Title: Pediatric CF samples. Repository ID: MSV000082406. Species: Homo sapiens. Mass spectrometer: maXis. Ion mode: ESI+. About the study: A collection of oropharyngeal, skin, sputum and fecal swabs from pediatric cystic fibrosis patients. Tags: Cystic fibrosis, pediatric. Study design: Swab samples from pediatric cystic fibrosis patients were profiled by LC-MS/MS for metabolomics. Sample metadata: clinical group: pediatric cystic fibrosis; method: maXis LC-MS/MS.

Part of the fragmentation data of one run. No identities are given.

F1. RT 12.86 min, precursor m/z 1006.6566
tall: 1002.204 1004.176 1004.677 1006.661
medium: 159.138 249.111 513.398 514.399 557.417 1002.708
short: 117.099 157.121 175.121 226.944 233.175 259.168 263.193 265.166 358.774 397.291 407.301 465.346 498.910 532.357 581.477 620.442 630.498 795.540 806.621 838.646 853.605 854.575 1002.784 1003.211 1003.717 1003.798

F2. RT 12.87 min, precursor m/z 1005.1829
tall: 1001.692 1002.198 1002.705 1003.211 1005.192
medium: 233.170 249.118 337.105 338.111 485.839 497.825 513.396 514.399 557.410 558.424 996.205 1001.768
short: 111.115 149.097 266.111 293.213 317.141 331.691 339.121 397.737 415.424 419.805 445.345 460.219 463.844 488.344 505.327 795.560 822.601 906.677 938.483

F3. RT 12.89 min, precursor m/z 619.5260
tall: 619.523
medium: 211.094 617.543
short: 147.119 171.124 173.134 180.987 189.030 203.141 221.132 225.105 228.956 267.259 269.256 275.160 287.017 307.156 332.211 337.100 338.124 338.370 365.132 395.375 395.406 580.425 613.513 617.495

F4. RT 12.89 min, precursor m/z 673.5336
tall: 361.234 673.535
medium: 117.091 233.175 362.236 365.129 671.514
short: 87.046 105.073 135.111 149.128 150.067 173.982 175.102 183.118 193.114 221.155 229.200 232.965 233.028 234.173 241.215 283.315 284.166 291.189 309.185 309.273 311.293 329.203 331.211 363.271 386.248 387.248 389.255 556.453 670.568

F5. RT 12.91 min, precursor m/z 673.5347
tall: 361.234 671.522 673.536
medium: 175.134 233.175 275.167 309.276 359.216 362.234 387.258 447.273
short: 125.098 128.058 132.986 135.114 149.056 151.067 163.080 176.134 195.120 195.145 206.135 224.178 243.180 273.036 310.279 319.180 337.097 360.248 361.166 363.234 365.138 387.163 388.255 408.119 661.447

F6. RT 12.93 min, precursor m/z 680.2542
tall: 337.102 365.134
medium: 366.138
short: 117.090 157.123 175.133 233.171 291.215 338.108 339.113 367.139 389.251 447.289 467.308 505.331 561.359 563.373 621.420

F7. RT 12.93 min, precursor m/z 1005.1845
tall: 513.393 1001.700 1002.208 1002.701 1003.210 1005.176
medium: 99.080 157.121 226.948 262.190 291.221 371.247 441.813 485.834 507.864 514.394 517.872 557.420 558.427 694.949
short: 115.076 299.728 302.214 311.177 359.318 466.310 486.849 513.469 515.401 555.420 601.452 651.940 773.504 871.606 923.142 1001.873

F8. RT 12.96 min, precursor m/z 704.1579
tall: 365.135
medium: 366.137 701.529
short: 115.078 117.092 125.095 157.124 159.132 175.133 226.946 233.174 243.157 269.242 307.260 349.255 362.929 365.083 387.229 397.390 408.274 411.363 429.271 438.276 445.277 448.324 463.822 467.309 503.316 505.333 506.345 561.349 604.491 679.472 701.609 702.577 704.155

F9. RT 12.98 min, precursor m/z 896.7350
tall: 283.262 896.740
medium: 226.949 284.264
short: 107.088 111.118 117.091 125.094 133.089 159.118 175.151 197.117 207.133 227.239 241.200 256.173 259.163 271.258 301.222 327.291 328.221 328.263 371.247 397.236 458.369 467.310 475.329 480.354 525.335 569.935 615.481 838.632 841.604 893.620 893.667 894.639

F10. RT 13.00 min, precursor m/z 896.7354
tall: 283.261 896.744
medium: 284.265 893.715
short: 89.061 117.091 133.084 139.075 158.966 173.131 177.090 186.998 190.131 208.107 215.152 218.928 251.122 269.219 285.283 302.208 327.285 341.235 349.196 362.925 368.332 395.369 439.170 467.806 539.438 549.508 558.447 613.476 615.472 617.474 691.504 893.648

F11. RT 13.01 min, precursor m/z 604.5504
tall: 255.229 256.233 365.133
medium: 283.261 291.190
short: 151.149 153.121 177.052 177.094 201.159 216.177 229.237 233.128 261.102 263.121 269.198 292.193 297.280 298.275 311.289 329.245 366.130 367.157 423.081 431.432 530.421 539.014 601.479 601.563 602.466 602.506

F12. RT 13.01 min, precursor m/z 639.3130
tall: 325.198 337.104
medium: 158.967 176.141 178.113 326.193 338.110 345.238 365.155 636.929 637.528
short: 107.084 109.098 157.093 161.142 166.133 175.152 178.899 192.140 197.116 199.152 201.187 215.173 227.139 233.077 235.147 251.137 253.219 317.209 323.143 353.241 447.304 515.441 612.903 636.508 637.455
